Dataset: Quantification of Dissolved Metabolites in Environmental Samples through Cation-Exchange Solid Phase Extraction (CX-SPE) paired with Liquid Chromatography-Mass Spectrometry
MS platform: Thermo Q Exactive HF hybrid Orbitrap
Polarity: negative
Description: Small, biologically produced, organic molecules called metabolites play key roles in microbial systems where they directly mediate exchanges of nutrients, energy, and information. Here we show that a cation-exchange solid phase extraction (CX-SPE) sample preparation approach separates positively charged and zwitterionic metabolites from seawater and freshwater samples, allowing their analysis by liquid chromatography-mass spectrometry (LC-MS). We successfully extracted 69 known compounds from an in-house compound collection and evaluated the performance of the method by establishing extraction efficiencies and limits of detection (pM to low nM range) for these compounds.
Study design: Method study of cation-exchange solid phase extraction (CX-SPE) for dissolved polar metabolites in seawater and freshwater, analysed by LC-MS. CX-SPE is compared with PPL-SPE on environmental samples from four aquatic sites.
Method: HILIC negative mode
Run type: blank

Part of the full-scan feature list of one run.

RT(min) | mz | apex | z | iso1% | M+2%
10.19 | 164.046 | 7.4e4 | - | - | -
10.19 | 200.057 | 5.5e4 | - | - | -
10.19 | 94.963 | 3.9e4 | - | - | -
10.21 | 165.040 | 7.5e4 | - | - | -
10.21 | 61.027 | 6.8e4 | - | - | -
10.21 | 212.132 | 6.8e4 | - | - | -
10.23 | 115.075 | 1.3e5 | - | - | -
10.23 | 364.890 | 4.4e4 | - | - | -
10.23 | 132.039 | 4.2e4 | - | - | -
10.23 | 98.966 | 4.2e4 | - | - | -
10.26 | 61.017 | 7.8e4 | - | - | -
10.27 | 117.045 | 4.7e4 | - | - | -
10.27 | 129.035 | 4.5e4 | - | - | -
10.29 | 127.025 | 7.2e4 | - | - | -
10.29 | 117.091 | 5.1e4 | - | - | -
10.29 | 227.172 | 4.9e4 | - | - | -
10.30 | 213.010 | 7.3e4 | - | - | -
10.30 | 168.024 | 4.0e4 | - | - | -
10.30 | 93.020 | 3.6e4 | - | - | -
10.32 | 114.935 | 1.3e5 | - | - | -
10.32 | 130.027 | 1.0e5 | - | - | -
10.32 | 179.997 | 8.2e4 | - | - | -
10.32 | 203.056 | 4.6e4 | - | - | -
10.32 | 322.886 | 3.6e4 | - | - | -
10.34 | 177.981 | 1.2e5 | - | - | -
10.34 | 339.121 | 5.7e4 | - | - | -
10.34 | 151.062 | 5.4e4 | - | - | -
10.34 | 79.029 | 5.1e4 | - | - | -
10.37 | 217.072 | 4.3e4 | - | - | -
10.38 | 123.901 | 1.6e5 | - | - | -
10.40 | 61.027 | 7.4e4 | - | - | -
10.40 | 218.105 | 4.5e4 | - | - | -
10.43 | 473.283 | 3.8e4 | - | - | -
10.43 | 198.954 | 3.6e4 | - | - | -
10.46 | 221.024 | 1.6e5 | - | - | -
10.46 | 212.017 | 7.3e4 | - | - | -
10.46 | 61.027 | 6.8e4 | - | - | -
10.46 | 246.016 | 4.3e4 | - | - | -
10.46 | 157.086 | 3.5e4 | - | - | -
10.48 | 156.066 | 3.6e4 | - | - | -
10.51 | 233.155 | 4.5e4 | - | - | -
10.51 | 297.154 | 3.9e4 | - | - | -
10.53 | 167.053 | 8.7e4 | - | - | -
10.53 | 145.983 | 5.2e4 | - | - | -
10.53 | 246.898 | 3.7e4 | - | - | -
10.54 | 135.067 | 1.7e5 | - | - | -
10.54 | 156.996 | 7.8e4 | - | - | -
10.54 | 138.030 | 7.2e4 | - | - | -
10.54 | 134.864 | 6.6e4 | - | - | -
10.54 | 110.071 | 6.4e4 | - | - | -
10.54 | 193.073 | 5.8e4 | - | - | -
10.54 | 177.041 | 5.3e4 | - | - | -
10.54 | 229.072 | 5.2e4 | - | - | -
10.54 | 116.034 | 4.8e4 | - | - | -
10.54 | 188.093 | 4.7e4 | - | - | -
10.54 | 218.068 | 4.7e4 | - | - | -
10.54 | 141.066 | 4.1e4 | - | - | -
10.54 | 241.085 | 4.0e4 | - | - | -
10.54 | 176.046 | 3.8e4 | - | - | -
10.54 | 149.035 | 3.8e4 | - | - | -
10.54 | 227.171 | 3.8e4 | - | - | -
10.56 | 99.019 | 1.9e5 | - | - | -
10.56 | 85.998 | 1.5e5 | - | - | -
10.56 | 97.040 | 1.4e5 | - | - | -
10.56 | 72.992 | 1.3e5 | - | - | -
10.56 | 202.073 | 1.1e5 | - | - | -
10.56 | 96.008 | 1.1e5 | - | - | -
10.56 | 119.024 | 1.1e5 | - | - | -
10.56 | 88.987 | 1.1e5 | - | - | -
10.56 | 179.057 | 1.1e5 | - | - | -
10.56 | 152.046 | 9.2e4 | - | - | -
10.56 | 128.034 | 8.4e4 | - | - | -
10.56 | 140.046 | 8.2e4 | - | - | -
10.56 | 151.062 | 7.9e4 | - | - | -
10.56 | 178.062 | 7.2e4 | - | - | -
10.56 | 199.007 | 7.1e4 | - | - | -
10.56 | 150.030 | 7.0e4 | - | - | -
10.56 | 155.046 | 7.0e4 | - | - | -
10.56 | 154.061 | 6.7e4 | - | - | -
10.56 | 94.040 | 6.7e4 | - | - | -
10.56 | 176.082 | 6.5e4 | - | - | -
10.56 | 149.083 | 6.2e4 | - | - | -
10.56 | 61.005 | 5.6e4 | - | - | -
10.56 | 153.030 | 5.6e4 | - | - | -
10.56 | 141.030 | 5.3e4 | - | - | -
10.56 | 219.088 | 5.0e4 | - | - | -
10.56 | 167.046 | 4.8e4 | - | - | -
10.56 | 176.057 | 4.5e4 | - | - | -
10.56 | 112.014 | 3.9e4 | - | - | -
10.56 | 220.084 | 3.8e4 | - | - | -
10.56 | 201.089 | 3.8e4 | - | - | -
10.57 | 76.003 | 7.1e4 | - | - | -
10.57 | 76.987 | 5.4e4 | - | - | -
10.57 | 223.003 | 4.8e4 | - | - | -
10.57 | 100.003 | 4.2e4 | - | - | -
10.57 | 137.046 | 3.7e4 | - | - | -
10.57 | 214.110 | 3.5e4 | - | - | -
10.59 | 61.001 | 2.8e5 | - | - | -
10.59 | 78.973 | 5.1e4 | - | - | -
10.60 | 111.019 | 1.5e5 | - | - | -
10.60 | 126.030 | 5.5e4 | - | - | -
10.60 | 178.073 | 4.6e4 | - | - | -
10.60 | 112.051 | 4.4e4 | - | - | -
10.60 | 200.002 | 3.9e4 | - | - | -
10.60 | 180.077 | 3.8e4 | - | - | -
10.60 | 122.054 | 3.8e4 | - | - | -
10.62 | 212.134 | 6.3e4 | - | - | -
10.62 | 288.059 | 3.8e4 | - | - | -
10.64 | 139.006 | 2.4e5 | - | - | -
10.64 | 312.012 | 1.6e5 | - | - | -
10.68 | 135.030 | 4.8e4 | - | - | -
10.76 | 138.019 | 1.5e5 | - | - | -
10.78 | 114.935 | 1.4e5 | - | - | -
10.79 | 167.053 | 7.1e4 | - | - | -
10.79 | 157.086 | 3.7e4 | - | - | -
10.81 | 141.000 | 1.2e5 | - | - | -
10.81 | 560.876 | 3.6e4 | - | - | -
10.84 | 61.027 | 5.8e4 | - | - | -
10.84 | 170.046 | 4.1e4 | - | - | -
10.84 | 153.030 | 3.5e4 | - | - | -
10.87 | 94.997 | 4.5e4 | - | - | -
10.89 | 211.036 | 5.7e4 | - | - | -
10.91 | 143.034 | 1.4e5 | - | - | -
10.91 | 76.003 | 9.4e4 | - | - | -
10.91 | 76.987 | 7.7e4 | - | - | -
10.91 | 160.062 | 6.7e4 | - | - | -
10.91 | 104.024 | 6.2e4 | - | - | -
10.91 | 135.030 | 5.2e4 | - | - | -
10.91 | 122.071 | 4.2e4 | - | - | -
10.91 | 132.019 | 4.2e4 | - | - | -
10.91 | 137.071 | 4.1e4 | - | - | -
10.91 | 92.032 | 4.0e4 | - | - | -
10.91 | 97.003 | 3.9e4 | - | - | -
10.91 | 162.030 | 3.6e4 | - | - | -
10.92 | 99.044 | 6.9e4 | - | - | -
10.94 | 116.006 | 7.0e4 | - | - | -
10.94 | 167.053 | 5.3e4 | - | - | -
10.94 | 117.045 | 4.9e4 | - | - | -
10.94 | 118.951 | 4.5e4 | - | - | -
10.95 | 123.901 | 1.4e5 | - | - | -
10.95 | 227.167 | 5.4e4 | - | - | -
10.95 | 185.045 | 4.7e4 | - | - | -
10.95 | 84.990 | 4.5e4 | - | - | -
10.95 | 211.074 | 4.4e4 | - | - | -
10.95 | 78.973 | 4.3e4 | - | - | -
10.95 | 148.062 | 3.8e4 | - | - | -
10.97 | 234.922 | 9.5e4 | - | - | -
10.99 | 158.046 | 6.5e4 | - | - | -
10.99 | 94.740 | 3.6e4 | - | - | -
11.00 | 205.072 | 5.4e4 | - | - | -
11.00 | 173.035 | 4.2e4 | - | - | -
11.00 | 176.046 | 3.8e4 | - | - | -
11.02 | 215.010 | 4.0e4 | - | - | -
11.03 | 207.992 | 1.2e5 | - | - | -
11.03 | 158.035 | 5.7e4 | - | - | -
11.03 | 155.035 | 5.6e4 | - | - | -
11.03 | 95.984 | 4.6e4 | - | - | -
11.03 | 199.073 | 4.6e4 | - | - | -
11.05 | 125.899 | 7.1e4 | - | - | -
11.05 | 199.007 | 6.2e4 | - | - | -
11.05 | 148.112 | 5.4e4 | - | - | -
11.05 | 92.927 | 4.8e4 | - | - | -
11.05 | 61.010 | 4.5e4 | - | - | -
11.05 | 226.109 | 3.8e4 | - | - | -
11.07 | 61.002 | 1.2e5 | - | - | -
11.07 | 229.018 | 1.1e5 | - | - | -
11.07 | 116.034 | 3.7e4 | - | - | -
11.08 | 114.004 | 9.5e4 | - | - | -
11.08 | 200.986 | 7.1e4 | - | - | -
11.08 | 193.073 | 4.8e4 | - | - | -
11.08 | 255.100 | 3.6e4 | - | - | -
11.10 | 61.027 | 5.9e4 | - | - | -
11.10 | 84.027 | 4.9e4 | - | - | -
11.10 | 78.973 | 4.7e4 | - | - | -
11.11 | 61.017 | 8.9e4 | - | - | -
11.11 | 193.035 | 3.7e4 | - | - | -
11.11 | 173.961 | 3.6e4 | - | - | -
11.13 | 190.991 | 2.8e5 | - | - | -
11.13 | 174.961 | 9.0e4 | - | - | -
11.13 | 311.902 | 4.0e4 | - | - | -
11.13 | 155.045 | 3.8e4 | - | - | -
11.15 | 61.036 | 6.4e4 | - | - | -
11.16 | 227.162 | 4.6e4 | - | - | -
11.18 | 80.011 | 2.7e5 | - | - | -
11.21 | 61.004 | 4.5e4 | - | - | -
11.23 | 78.966 | 2.3e5 | - | - | -
11.23 | 157.086 | 3.7e4 | - | - | -
11.24 | 310.903 | 1.4e5 | - | - | -
11.24 | 76.003 | 6.7e4 | - | - | -
11.26 | 125.899 | 6.2e4 | - | - | -
11.27 | 108.019 | 1.6e5 | - | - | -
11.27 | 172.062 | 1.2e5 | - | - | -
11.27 | 139.050 | 8.0e4 | - | - | -
11.27 | 123.019 | 6.9e4 | - | - | -
11.27 | 94.004 | 4.9e4 | - | - | -
11.27 | 137.046 | 4.4e4 | - | - | -
11.27 | 148.062 | 4.0e4 | - | - | -
11.27 | 155.035 | 4.0e4 | - | - | -
11.27 | 156.951 | 3.8e4 | - | - | -
11.27 | 227.105 | 3.8e4 | - | - | -
